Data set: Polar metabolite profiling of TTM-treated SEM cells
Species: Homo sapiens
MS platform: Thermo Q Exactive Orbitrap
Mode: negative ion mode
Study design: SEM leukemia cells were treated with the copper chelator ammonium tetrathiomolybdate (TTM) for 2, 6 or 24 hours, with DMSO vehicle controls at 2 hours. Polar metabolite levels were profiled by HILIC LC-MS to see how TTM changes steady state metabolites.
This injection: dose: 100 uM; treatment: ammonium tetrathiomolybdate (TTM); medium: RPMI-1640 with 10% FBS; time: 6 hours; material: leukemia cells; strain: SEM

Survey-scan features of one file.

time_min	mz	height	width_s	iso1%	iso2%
9.51	323.061	1.1e7	35	13	-
9.51	277.056	9.0e6	23	-	-
9.51	102.056	8.3e6	11	7	-
9.51	255.014	8.3e6	20	13	-
9.51	304.067	6.2e6	13	12	-
9.51	326.051	5.9e6	10	17	-
9.51	104.035	4.2e6	20	-	-
9.51	214.048	3.8e6	13	-	-
9.53	128.035	3.3e7	16	5	-
9.53	203.019	1.8e7	16	8	-
9.53	305.051	1.1e7	20	-	-
9.53	347.062	3.8e6	15	13	-
9.55	207.051	1.1e7	11	7	-
9.55	235.045	5.5e6	44	-	-
9.55	199.024	4.1e6	46	8	-
9.59	319.067	5.2e6	20	13	-
9.61	174.040	5.7e7	10	7	1
9.61	275.040	2.1e7	13	10	2
9.61	247.045	1.8e7	18	9	1
9.61	279.052	9.2e6	5	-	-
9.61	197.009	6.2e6	17	-	-
9.63	182.058	5.7e6	36	5	-
9.63	229.035	5.5e6	17	11	-
9.63	132.030	5.0e6	5	-	-
9.63	96.969	4.3e6	40	-	-
9.63	244.059	4.0e6	39	-	-
9.65	134.046	9.2e6	15	6	-
9.70	201.040	3.9e7	12	9	1
9.70	333.046	1.7e7	17	14	-
9.70	132.030	7.2e6	9	-	-
9.72	75.009	4.1e7	5	-	-
9.72	153.996	3.3e7	22	-	-
9.72	304.060	2.0e7	14	11	-
9.72	147.030	1.3e7	12	-	-
9.72	265.056	1.2e7	17	9	2
9.72	193.035	7.4e6	15	7	-
9.74	503.054	5.8e7	15	19	8
9.74	506.057	6.3e6	14	-	-
9.76	164.056	8.2e6	5	-	-
9.76	335.042	5.1e6	15	13	-
9.80	391.032	4.5e6	10	16	-
9.82	75.009	8.0e7	6	3	1
9.82	191.019	4.7e7	13	7	2
9.82	212.020	1.3e7	21	8	-
9.82	171.006	5.1e6	13	-	-
9.86	426.022	6.1e6	18	-	-
9.88	75.009	5.7e7	8	-	-
9.88	164.056	3.6e7	7	-	-
9.88	187.024	8.0e6	31	8	-
9.88	364.069	5.2e6	15	-	-
9.88	221.030	4.3e6	18	10	-
9.91	135.030	1.9e7	5	-	-
9.91	163.025	1.4e7	5	-	-
9.91	141.019	4.9e6	13	8	-
9.97	274.056	2.0e7	22	11	-
9.97	277.943	1.8e7	21	8	1
9.99	164.056	5.3e7	7	-	-
10.01	320.062	5.5e6	17	24	5
10.03	606.074	1.2e7	14	20	6
10.03	291.035	5.7e6	15	12	-
10.05	261.061	1.6e7	23	10	-
10.05	117.019	1.3e7	13	4	-
10.05	89.024	6.7e6	15	-	-
10.11	163.025	7.5e7	17	-	-
10.15	231.050	4.6e7	9	10	1
10.18	147.030	1.5e7	29	-	-
10.18	335.061	5.9e6	23	13	-
10.20	157.014	6.5e6	9	7	-
10.20	173.009	4.0e6	10	8	-
10.24	325.077	1.5e7	19	-	-
10.24	105.019	1.5e7	6	-	-
10.24	281.051	7.4e6	14	10	-
10.24	177.040	4.0e6	22	7	-
10.30	163.025	8.8e7	10	5	-
10.30	145.014	9.5e6	13	5	-
10.32	207.014	7.2e7	15	7	2
10.34	75.009	3.0e7	5	3	1
10.34	415.036	2.3e7	12	15	4
10.34	423.022	2.0e7	12	14	4
10.34	153.997	1.3e7	12	-	-
10.34	171.030	9.0e6	6	-	-
10.34	422.026	4.8e6	13	-	-
10.42	75.009	2.5e7	12	-	-
10.42	171.030	1.4e7	8	7	-
10.42	205.035	5.8e6	16	9	-
10.43	242.030	7.7e6	13	9	-
10.43	215.019	5.6e6	13	9	-
10.45	307.067	4.3e6	15	13	-
10.47	105.019	5.7e7	6	-	-
10.47	103.003	1.7e7	10	3	-
10.49	133.014	1.7e7	3	-	-
10.49	177.004	6.6e6	3	-	-
10.53	115.003	8.5e6	5	-	-
10.55	187.024	6.9e6	14	7	-
10.57	153.997	1.2e7	8	-	-
10.57	234.061	5.5e6	14	8	-
10.57	175.024	5.3e6	17	-	-
10.59	105.019	1.5e8	13	4	1
10.59	163.024	7.1e7	12	-	-
10.59	177.004	2.4e7	8	7	-
10.59	355.015	4.7e6	15	10	-
10.61	133.014	1.4e8	13	5	1
10.63	363.001	1.1e8	14	12	3
10.63	362.005	2.8e7	14	-	-
10.63	319.011	2.7e7	12	9	2
10.63	349.022	1.7e7	16	11	-
10.63	115.003	1.5e7	6	4	-
10.63	318.015	6.6e6	12	-	-
10.69	192.051	1.4e7	12	7	-
10.69	236.041	4.7e6	13	-	-
10.69	263.475	4.0e6	14	23	-
10.70	505.987	3.9e7	14	11	3
10.70	179.056	3.4e7	14	8	1
10.70	170.993	1.1e7	12	8	-
10.70	422.038	7.3e6	10	15	-
10.70	348.025	3.9e6	17	-	-
10.72	393.067	7.1e6	14	16	4
10.72	527.956	6.4e6	18	26	13
10.72	198.004	5.8e6	17	9	-
10.72	321.027	4.3e6	17	8	-
10.72	321.046	4.1e6	12	13	-
10.78	94.980	1.1e7	13	-	-
10.80	311.061	1.7e7	16	12	3
10.82	119.035	6.0e6	14	5	-
10.84	94.980	1.1e7	5	-	-
10.86	393.011	8.6e7	23	13	3
10.86	217.035	3.0e7	17	9	1
10.86	392.015	2.3e7	21	-	-
10.86	379.032	1.0e7	17	13	3
10.88	191.019	2.9e7	13	8	1
10.88	407.027	5.9e6	12	16	-
10.90	415.036	5.7e6	22	13	5
10.92	135.030	4.3e8	9	5	1
10.92	207.014	1.2e8	20	7	1
10.92	565.048	6.0e6	15	19	6
10.94	423.022	2.8e8	19	13	4
10.94	422.025	6.7e7	19	-	-
10.94	261.024	4.3e6	17	15	-
10.96	351.037	4.3e6	27	-	-
10.99	279.035	6.0e6	19	11	-
11.01	273.024	1.0e7	15	12	2
11.03	94.980	1.2e7	12	-	-
11.03	176.020	5.1e6	12	6	-
11.05	153.996	1.4e7	31	-	-
11.07	309.046	6.7e6	14	13	-
11.09	221.030	5.0e6	19	9	-
11.11	163.024	2.1e7	14	-	-
11.17	249.025	4.7e6	21	-	-
11.19	305.051	4.3e6	34	-	-
11.21	118.998	7.5e7	3	-	-
11.21	182.009	4.7e6	26	8	-
11.23	341.072	5.6e6	14	13	5
11.26	335.006	8.2e7	16	10	3
11.26	304.995	5.2e6	12	11	-
11.28	334.010	2.0e7	16	-	-
11.28	120.002	1.1e7	6	-	-
11.28	149.009	6.0e6	5	-	-
11.32	245.993	3.6e7	14	-	-
11.32	280.960	6.0e6	14	9	5
11.34	246.990	1.4e8	14	7	2
11.34	75.009	1.4e7	16	4	-
11.34	358.938	5.9e6	14	11	5
11.34	203.000	4.4e6	14	6	-
11.36	118.998	3.5e8	16	3	1
11.36	72.993	7.2e6	9	-	-
11.38	149.009	8.4e6	12	5	-
11.44	291.016	4.5e6	14	11	-
11.46	94.980	9.3e6	19	-	-
11.46	335.042	9.2e6	16	-	-
11.46	303.035	5.3e6	13	12	-
11.48	165.040	2.1e7	5	-	-
11.52	88.988	6.5e7	4	-	-
11.54	337.021	1.8e7	11	10	3
11.54	425.037	6.0e6	9	15	-
11.54	336.025	4.0e6	11	-	-
11.56	165.040	6.1e7	6	6	-
11.56	279.035	7.2e6	12	10	-
11.56	427.053	5.0e6	12	12	-
11.58	209.030	3.8e7	19	7	2
11.58	304.995	1.2e7	10	10	-
11.58	250.949	3.9e6	13	-	-
11.60	88.988	3.7e8	6	-	-
11.61	307.011	4.2e7	14	9	3
11.63	306.015	9.5e6	14	-	-
11.63	179.019	8.9e6	22	-	-
11.63	277.000	7.1e6	14	-	-
11.65	88.988	4.2e8	15	2	1
11.65	220.939	7.4e7	18	4	4
11.65	132.995	4.3e6	14	-	-
11.67	88.988	4.4e8	3	2	1
11.67	204.979	7.1e6	13	4	-
11.67	233.010	3.9e6	19	8	-
11.69	298.916	3.6e7	15	-	-
11.69	148.954	1.7e7	16	-	-
11.73	88.990	4.7e6	18	-	-
11.77	482.960	7.1e6	20	11	-
11.91	94.980	1.0e7	22	-	-
11.91	115.003	4.3e6	8	5	-
11.93	276.036	4.4e6	14	11	-
11.95	219.014	1.1e7	20	8	-
11.95	232.046	1.1e7	15	9	2
12.06	248.041	3.8e7	15	9	1
12.06	204.051	2.0e7	14	7	1
12.06	106.996	3.8e6	20	-	-
12.12	88.988	8.9e7	11	-	-
12.14	221.030	2.3e7	15	7	2
12.18	191.019	7.8e7	26	7	1
12.18	207.014	4.3e6	25	-	-
12.18	111.008	3.9e6	28	6	-
12.28	249.025	1.1e7	15	9	2
12.34	337.041	7.0e6	14	12	-
12.40	319.030	3.0e7	13	12	2
12.40	123.999	5.4e6	28	-	-
12.44	197.986	7.8e7	28	8	5
12.44	106.996	8.8e6	31	7	4
12.44	458.902	5.3e6	26	16	-
12.46	153.997	5.1e7	31	6	4
12.48	118.998	2.4e7	5	-	-
12.48	133.014	4.5e6	13	4	-
12.59	307.030	2.3e7	14	11	-
12.59	117.019	9.1e6	14	4	-
12.59	203.019	5.4e6	15	8	-
12.63	129.019	5.1e6	17	5	-
12.65	135.030	9.1e6	15	-	-
12.71	349.041	1.1e7	15	14	3
12.83	189.004	3.7e7	15	7	2
12.83	337.041	1.9e7	18	12	3
12.95	116.983	8.2e6	26	4	-
12.97	197.009	5.1e6	19	9	-
13.12	307.030	1.6e7	30	-	-
13.14	231.014	1.8e7	14	9	2
13.14	159.030	1.3e7	14	6	-
13.20	277.020	1.8e7	15	11	2
13.24	163.025	3.8e6	35	-	-
13.26	135.030	2.1e7	5	-	-
13.26	118.998	6.1e6	5	-	-
13.44	94.980	1.2e7	141	-	-
13.62	320.062	2.7e7	13	12	2
13.62	302.051	1.1e7	13	11	2
13.75	157.014	3.8e6	13	7	-
14.25	88.988	7.9e6	5	-	-
14.43	94.980	1.3e7	26	-	-
14.43	173.104	5.0e6	24	7	-
14.58	135.030	1.5e7	21	-	-
14.58	279.052	6.8e6	8	-	-
14.58	88.988	5.8e6	5	-	-
14.58	249.042	5.5e6	8	-	-
14.62	194.905	7.6e6	76	-	-
14.66	88.988	5.4e6	9	-	-
14.92	172.958	5.0e6	69	-	-
14.96	88.988	4.7e6	5	-	-
15.06	172.958	5.9e6	19	-	-
15.08	271.009	2.1e7	17	11	2
15.14	94.980	1.3e7	42	-	-
15.16	88.988	7.5e6	5	-	-
15.24	88.988	7.3e6	4	-	-
15.37	88.988	5.4e6	5	-	-
15.47	135.030	1.9e7	5	-	-
15.47	88.988	6.1e6	5	-	-
15.47	364.991	3.8e6	5	16	-
15.55	172.958	5.8e6	26	-	-
15.63	279.052	6.4e6	5	-	-
15.63	249.042	4.5e6	5	-	-
15.75	135.030	1.9e7	5	-	-
15.75	88.988	8.9e6	6	-	-
15.75	279.052	7.4e6	5	9	-
15.75	364.990	4.7e6	7	15	-
15.75	249.042	4.5e6	8	-	-
15.89	172.958	5.7e6	18	-	-
15.99	88.988	4.7e6	6	-	-
16.05	194.905	6.3e6	65	-	-
16.05	172.958	5.5e6	7	-	-
16.11	88.988	5.3e6	8	-	-
16.11	279.052	5.3e6	5	-	-
16.11	364.991	4.4e6	5	16	9
16.35	94.981	1.0e7	7	-	-
16.37	172.958	5.4e6	19	-	-
16.56	135.030	1.8e7	7	-	-
16.56	94.980	1.2e7	7	-	-
16.64	172.958	5.7e6	6	-	-
16.66	153.997	4.1e6	69	-	-
16.72	135.030	3.3e7	13	5	-
16.72	279.052	1.3e7	5	9	-
16.72	165.040	1.1e7	8	6	-
16.72	309.063	6.2e6	5	10	-
16.80	94.980	1.2e7	21	-	-
16.84	394.965	6.2e7	12	16	9
16.84	364.990	3.3e7	7	15	8
16.84	153.996	9.0e6	11	6	-
16.84	306.985	7.3e6	5	12	9
16.84	249.042	5.4e6	5	-	-
16.86	172.958	7.3e6	12	-	-
16.92	88.988	4.1e6	12	-	-
17.00	135.030	3.1e7	12	5	-
17.00	94.980	1.1e7	8	-	-
17.00	165.040	1.0e7	11	5	-
17.00	279.052	7.4e6	5	8	-
17.00	105.019	5.5e6	12	3	-
17.06	364.990	3.1e7	12	15	8
17.06	335.016	6.1e6	8	15	8
17.26	135.030	1.6e7	11	-	-
17.40	94.980	1.3e7	14	-	-
17.48	172.958	8.3e6	20	-	-
17.56	172.958	7.9e6	8	-	-
17.80	94.980	1.1e7	5	-	-
17.82	364.990	2.9e7	5	16	9
17.82	153.997	7.1e6	44	-	-
17.82	165.040	5.4e6	5	5	-
17.82	396.960	3.9e6	5	-	-
17.90	94.980	1.2e7	11	-	-
17.96	172.958	7.8e6	30	-	-
18.38	100.985	2.8e7	7	-	-
18.53	334.895	8.8e7	22	4	2
18.53	294.903	6.3e7	23	4	2
18.53	122.967	5.0e7	30	-	-
18.53	347.885	2.0e7	20	6	-
18.53	824.727	9.2e6	18	10	6
18.53	80.012	8.6e6	6	-	-
18.53	140.978	8.4e6	30	-	-
18.53	312.913	6.9e6	24	4	-
18.53	204.970	4.8e6	28	-	-
18.53	930.691	4.4e6	17	16	8
18.55	162.960	1.6e8	18	1	-
18.55	228.931	1.4e8	24	2	1
18.55	400.867	8.7e7	20	4	2
18.55	268.924	4.6e7	23	3	-
18.55	440.860	3.5e7	20	5	3
18.55	506.831	2.0e7	18	6	3
18.55	367.881	1.9e7	18	6	-
18.55	612.797	1.8e7	18	8	4
18.55	546.823	1.3e7	17	7	3
18.55	277.924	8.3e6	21	4	-
18.55	171.960	7.9e6	23	2	-
18.55	718.762	6.4e6	18	11	3
18.55	202.952	5.7e6	25	-	-
18.55	343.896	4.7e6	18	5	-
18.55	256.926	4.6e6	24	5	-
18.55	269.958	4.4e6	25	6	-
18.55	559.814	4.0e6	15	15	-
18.61	80.012	1.0e7	21	2	-
18.63	188.939	4.9e7	25	2	-
18.63	100.985	4.7e7	31	1	-
18.63	166.957	3.2e7	29	-	-
18.63	184.967	1.3e7	29	3	2
18.63	144.975	7.5e6	35	3	-
18.63	206.949	6.5e6	26	4	-
18.63	190.954	5.0e6	26	3	-
18.63	145.983	4.2e6	29	-	-
18.63	272.921	3.8e6	24	5	-
18.86	197.986	7.2e6	5	7	6
18.90	94.980	9.6e6	45	-	-
18.95	416.841	3.9e6	13	6	6
18.97	310.877	7.4e6	19	4	6
18.97	350.870	5.0e6	14	4	6
18.99	244.905	1.2e7	21	3	-
19.05	204.913	1.4e7	23	-	-
19.05	178.934	9.9e6	25	-	-
19.05	160.949	4.0e6	8	-	-
19.11	162.960	1.3e7	8	-	-
19.13	220.887	1.1e7	19	3	15
19.13	260.879	7.5e6	19	2	14
19.13	138.941	7.1e6	22	1	7
19.13	182.931	6.7e6	22	2	7
19.13	326.851	5.0e6	20	4	12
19.15	116.959	1.3e7	25	1	8
19.15	139.975	5.5e6	25	-	-
19.17	95.986	4.0e6	18	-	-
19.19	100.985	1.5e7	22	-	-
19.27	162.960	6.5e6	5	-	-
19.27	160.949	4.4e6	5	-	-
19.54	94.980	8.6e6	6	-	-
19.68	94.980	9.3e6	11	-	-
